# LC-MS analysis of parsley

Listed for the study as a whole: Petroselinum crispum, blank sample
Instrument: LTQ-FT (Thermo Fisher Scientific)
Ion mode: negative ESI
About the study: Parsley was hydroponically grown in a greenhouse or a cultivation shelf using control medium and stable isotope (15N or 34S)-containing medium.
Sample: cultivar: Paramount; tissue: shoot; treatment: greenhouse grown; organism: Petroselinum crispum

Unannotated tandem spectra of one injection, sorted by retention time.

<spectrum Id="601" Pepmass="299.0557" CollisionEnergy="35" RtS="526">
<mz>253.038 284.117</mz>
<intensity>4 100</intensity>
</spectrum>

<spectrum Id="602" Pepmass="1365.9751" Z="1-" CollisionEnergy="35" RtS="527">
<mz>880.370 1205.564 1206.311</mz>
<intensity>11 100 23</intensity>
</spectrum>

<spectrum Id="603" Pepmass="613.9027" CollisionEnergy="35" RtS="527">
<mz>467.982 551.626 598.143 605.282</mz>
<intensity>41 68 93 100</intensity>
</spectrum>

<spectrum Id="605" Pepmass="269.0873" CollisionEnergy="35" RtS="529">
<mz>148.989 151.036 183.114 201.034 223.054 224.999 226.112 227.065 240.932 251.027</mz>
<intensity>25 14 13 26 47 100 11 15 5 11</intensity>
</spectrum>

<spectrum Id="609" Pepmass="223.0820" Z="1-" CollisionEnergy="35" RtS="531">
<mz>149.882 152.857 178.976 181.028 204.894 207.069</mz>
<intensity>4 21 100 33 3 19</intensity>
</spectrum>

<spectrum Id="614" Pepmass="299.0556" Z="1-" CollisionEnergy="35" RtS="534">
<mz>253.107 284.191</mz>
<intensity>5 100</intensity>
</spectrum>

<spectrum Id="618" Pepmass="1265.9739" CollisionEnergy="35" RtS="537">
<mz>1006.190 1105.566 1234.698</mz>
<intensity>8 100 4</intensity>
</spectrum>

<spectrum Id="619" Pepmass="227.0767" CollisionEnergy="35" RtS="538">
<mz>165.057 181.139 182.943 208.952 211.142</mz>
<intensity>3 100 6 36 5</intensity>
</spectrum>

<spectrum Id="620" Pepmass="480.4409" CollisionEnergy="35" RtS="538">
<mz>338.135 371.958 390.678 393.092 394.305 401.115 433.907 436.077 462.128 462.742</mz>
<intensity>13 63 27 19 13 14 13 28 100 40</intensity>
</spectrum>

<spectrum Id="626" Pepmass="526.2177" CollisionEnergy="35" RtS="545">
<mz>226.952 419.790 437.775 440.057 442.267 479.760 480.514 482.989 503.054 508.409</mz>
<intensity>18 22 41 100 57 63 18 45 18 30</intensity>
</spectrum>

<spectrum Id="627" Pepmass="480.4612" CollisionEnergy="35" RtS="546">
<mz>334.771 376.854 391.011 405.793 407.034 419.796 427.366 436.390 461.945 471.717</mz>
<intensity>40 20 45 28 30 19 48 100 61 48</intensity>
</spectrum>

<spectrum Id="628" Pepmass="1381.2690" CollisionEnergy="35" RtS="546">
<mz>1359.059</mz>
<intensity>100</intensity>
</spectrum>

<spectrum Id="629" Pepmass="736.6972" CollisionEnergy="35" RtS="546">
<mz>592.527 645.794 654.650 689.948 690.997 692.686 720.719</mz>
<intensity>76 45 100 31 60 33 53</intensity>
</spectrum>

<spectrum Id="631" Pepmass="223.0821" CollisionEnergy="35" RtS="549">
<mz>162.993</mz>
<intensity>100</intensity>
</spectrum>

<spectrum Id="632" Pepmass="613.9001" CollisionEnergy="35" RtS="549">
<mz>455.656 529.682 533.983 544.905 546.013 567.473 569.220 585.493 591.402 598.790</mz>
<intensity>25 27 19 44 34 53 100 40 74 56</intensity>
</spectrum>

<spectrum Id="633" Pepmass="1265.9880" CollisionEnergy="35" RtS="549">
<mz>984.238 1006.055 1105.914 1148.282 1245.859</mz>
<intensity>19 19 100 33 12</intensity>
</spectrum>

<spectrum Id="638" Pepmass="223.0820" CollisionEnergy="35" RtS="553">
<mz>163.071 178.988 204.923</mz>
<intensity>100 6 13</intensity>
</spectrum>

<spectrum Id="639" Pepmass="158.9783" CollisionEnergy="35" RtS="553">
<mz>114.923 131.042</mz>
<intensity>100 6</intensity>
</spectrum>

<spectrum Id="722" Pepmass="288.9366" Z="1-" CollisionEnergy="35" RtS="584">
<mz>159.032 174.900 244.894</mz>
<intensity>9 100 26</intensity>
</spectrum>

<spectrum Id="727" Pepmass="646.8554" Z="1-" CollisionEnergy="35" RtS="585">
<mz>289.040 402.889 418.910 516.776 532.842</mz>
<intensity>5 13 9 4 100</intensity>
</spectrum>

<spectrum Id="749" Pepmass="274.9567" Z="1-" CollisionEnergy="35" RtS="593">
<mz>114.975 117.004 158.975 160.001 160.944 230.005 230.951</mz>
<intensity>6 3 100 57 55 22 30</intensity>
</spectrum>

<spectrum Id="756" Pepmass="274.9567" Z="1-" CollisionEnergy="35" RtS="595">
<mz>114.960 158.989 160.018 161.008 229.869 230.854</mz>
<intensity>5 100 50 59 23 32</intensity>
</spectrum>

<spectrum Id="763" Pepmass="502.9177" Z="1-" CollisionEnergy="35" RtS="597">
<mz>273.003 274.019 275.084 386.913 387.915 388.937</mz>
<intensity>27 11 28 34 24 100</intensity>
</spectrum>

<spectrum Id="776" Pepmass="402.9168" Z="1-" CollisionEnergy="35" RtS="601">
<mz>288.994 290.034</mz>
<intensity>100 34</intensity>
</spectrum>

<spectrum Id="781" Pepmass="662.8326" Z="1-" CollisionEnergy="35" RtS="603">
<mz>305.006 418.887 434.783 532.799 548.793</mz>
<intensity>4 15 4 11 100</intensity>
</spectrum>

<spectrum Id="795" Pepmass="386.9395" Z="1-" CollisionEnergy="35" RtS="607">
<mz>273.011</mz>
<intensity>100</intensity>
</spectrum>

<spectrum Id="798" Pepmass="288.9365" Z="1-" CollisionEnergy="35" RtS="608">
<mz>159.051 174.893 244.975</mz>
<intensity>8 100 25</intensity>
</spectrum>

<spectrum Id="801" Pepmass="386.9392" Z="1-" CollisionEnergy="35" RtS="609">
<mz>272.960</mz>
<intensity>100</intensity>
</spectrum>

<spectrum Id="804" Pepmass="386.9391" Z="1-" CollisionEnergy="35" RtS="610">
<mz>272.978</mz>
<intensity>100</intensity>
</spectrum>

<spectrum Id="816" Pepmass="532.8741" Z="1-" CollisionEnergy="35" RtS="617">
<mz>289.007 304.998 387.005 402.928 418.827 486.924</mz>
<intensity>12 3 5 10 100 3</intensity>
</spectrum>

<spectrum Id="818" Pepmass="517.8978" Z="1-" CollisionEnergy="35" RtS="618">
<mz>273.080 289.064 290.030 402.901 403.937 444.000 471.850</mz>
<intensity>5 8 4 36 100 4 6</intensity>
</spectrum>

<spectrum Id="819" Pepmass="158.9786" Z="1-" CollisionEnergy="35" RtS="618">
<mz>114.896 130.940</mz>
<intensity>100 8</intensity>
</spectrum>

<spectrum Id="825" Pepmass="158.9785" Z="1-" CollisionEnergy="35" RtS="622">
<mz>114.966 130.970</mz>
<intensity>100 6</intensity>
</spectrum>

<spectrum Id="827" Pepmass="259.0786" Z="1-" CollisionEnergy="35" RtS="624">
<mz>196.083 213.051 231.056</mz>
<intensity>6 100 25</intensity>
</spectrum>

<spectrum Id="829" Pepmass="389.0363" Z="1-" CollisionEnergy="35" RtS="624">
<mz>130.933 158.969 174.933 259.168 273.096 275.090 342.996 371.146</mz>
<intensity>7 8 100 4 16 75 23 6</intensity>
</spectrum>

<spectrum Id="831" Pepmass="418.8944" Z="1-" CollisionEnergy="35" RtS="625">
<mz>273.105 289.045 305.005 372.258 373.167 375.016 400.203 400.942</mz>
<intensity>18 35 100 4 7 7 6 4</intensity>
</spectrum>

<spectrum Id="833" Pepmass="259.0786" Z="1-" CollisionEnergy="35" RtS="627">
<mz>196.018 213.028 214.990 231.027</mz>
<intensity>6 100 3 22</intensity>
</spectrum>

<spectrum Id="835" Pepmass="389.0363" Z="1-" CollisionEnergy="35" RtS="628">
<mz>158.880 174.998 259.196 273.029 275.086 304.978 343.081 344.923 370.354 371.146</mz>
<intensity>6 95 12 9 100 14 36 8 3 4</intensity>
</spectrum>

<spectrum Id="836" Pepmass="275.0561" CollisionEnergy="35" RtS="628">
<mz>145.115 156.018 158.981 161.076 173.990 225.102 227.118 229.017 230.810 247.135</mz>
<intensity>21 29 41 20 11 7 22 100 27 28</intensity>
</spectrum>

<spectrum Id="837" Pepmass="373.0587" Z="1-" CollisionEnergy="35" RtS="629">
<mz>115.028 158.914 254.039 259.083 289.084 305.181 327.227 328.925 354.943</mz>
<intensity>5 100 3 37 44 6 24 4 13</intensity>
</spectrum>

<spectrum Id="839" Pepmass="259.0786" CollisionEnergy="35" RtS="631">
<mz>174.911 196.045 213.066 230.972</mz>
<intensity>47 4 100 20</intensity>
</spectrum>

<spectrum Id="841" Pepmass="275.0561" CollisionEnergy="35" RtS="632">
<mz>145.075 155.902 159.024 160.893 173.929 190.904 227.109 229.033 231.065 247.144</mz>
<intensity>22 31 28 20 10 26 24 100 12 33</intensity>
</spectrum>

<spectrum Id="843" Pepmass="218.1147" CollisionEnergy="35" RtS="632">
<mz>200.078</mz>
<intensity>100</intensity>
</spectrum>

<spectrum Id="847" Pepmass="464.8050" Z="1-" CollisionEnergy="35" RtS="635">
<mz>296.709 379.941 380.658</mz>
<intensity>29 9 100</intensity>
</spectrum>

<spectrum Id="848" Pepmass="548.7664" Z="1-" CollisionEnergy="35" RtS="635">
<mz>296.267 296.877 463.682 464.373</mz>
<intensity>3 15 7 100</intensity>
</spectrum>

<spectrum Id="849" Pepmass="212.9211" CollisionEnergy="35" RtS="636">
<mz>128.911 145.075</mz>
<intensity>100 4</intensity>
</spectrum>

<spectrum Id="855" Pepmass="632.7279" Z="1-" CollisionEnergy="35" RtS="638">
<mz>296.280 296.892 464.401 548.366</mz>
<intensity>4 9 75 100</intensity>
</spectrum>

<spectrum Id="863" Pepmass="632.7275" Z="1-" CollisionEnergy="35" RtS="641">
<mz>296.738 464.391 547.828 548.471</mz>
<intensity>11 83 14 100</intensity>
</spectrum>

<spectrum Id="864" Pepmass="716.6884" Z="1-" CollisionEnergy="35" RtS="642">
<mz>296.783 463.889 547.826 548.445 631.550 632.383</mz>
<intensity>7 7 16 100 16 77</intensity>
</spectrum>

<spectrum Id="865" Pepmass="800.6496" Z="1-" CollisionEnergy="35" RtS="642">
<mz>380.064 380.752 464.337 548.374 632.310 716.123</mz>
<intensity>4 20 34 100 85 55</intensity>
</spectrum>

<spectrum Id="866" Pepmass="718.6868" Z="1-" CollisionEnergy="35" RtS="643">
<mz>381.946 382.651 464.451 465.966 548.283 549.651 550.542 632.926 633.638 634.398</mz>
<intensity>6 15 33 27 37 37 100 28 28 75</intensity>
</spectrum>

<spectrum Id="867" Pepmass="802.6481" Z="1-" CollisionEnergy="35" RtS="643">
<mz>464.440 465.898 466.669 548.330 550.462 632.335 634.178 716.396 717.395 718.162</mz>
<intensity>33 9 13 42 88 25 100 6 11 79</intensity>
</spectrum>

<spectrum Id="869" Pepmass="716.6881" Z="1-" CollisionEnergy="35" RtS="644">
<mz>296.756 463.488 464.513 548.391 631.335 632.289</mz>
<intensity>9 4 46 100 6 70</intensity>
</spectrum>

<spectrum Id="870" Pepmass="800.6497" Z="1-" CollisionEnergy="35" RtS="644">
<mz>296.732 464.064 464.668 548.271 631.698 632.398 715.526 716.320</mz>
<intensity>5 9 32 100 17 70 13 62</intensity>
</spectrum>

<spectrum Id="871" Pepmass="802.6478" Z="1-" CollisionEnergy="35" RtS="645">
<mz>382.451 466.353 548.542 550.399 632.072 632.674 634.264 716.309 717.669 718.279</mz>
<intensity>12 25 39 100 14 12 99 15 25 65</intensity>
</spectrum>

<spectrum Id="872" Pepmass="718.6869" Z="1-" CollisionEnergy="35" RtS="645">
<mz>380.724 464.206 465.732 466.528 547.892 548.634 550.371 633.592 634.229 634.888</mz>
<intensity>13 20 11 53 21 21 100 21 78 8</intensity>
</spectrum>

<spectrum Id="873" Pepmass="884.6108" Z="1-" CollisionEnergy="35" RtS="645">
<mz>464.454 547.733 548.465 632.267 716.194 800.117</mz>
<intensity>24 4 71 76 100 52</intensity>
</spectrum>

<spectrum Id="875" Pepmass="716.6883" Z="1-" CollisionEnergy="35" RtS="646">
<mz>296.718 380.153 380.849 463.970 547.675 548.500 630.416 631.630 632.371</mz>
<intensity>13 16 22 10 14 100 4 6 68</intensity>
</spectrum>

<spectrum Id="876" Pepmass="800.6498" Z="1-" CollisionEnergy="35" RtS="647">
<mz>296.855 464.358 548.387 632.210 715.611 716.307</mz>
<intensity>7 39 100 83 10 52</intensity>
</spectrum>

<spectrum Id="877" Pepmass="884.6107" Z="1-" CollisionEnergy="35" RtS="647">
<mz>296.741 464.463 547.958 548.561 631.666 632.321 715.694 716.316 800.197</mz>
<intensity>4 33 22 58 19 78 24 100 60</intensity>
</spectrum>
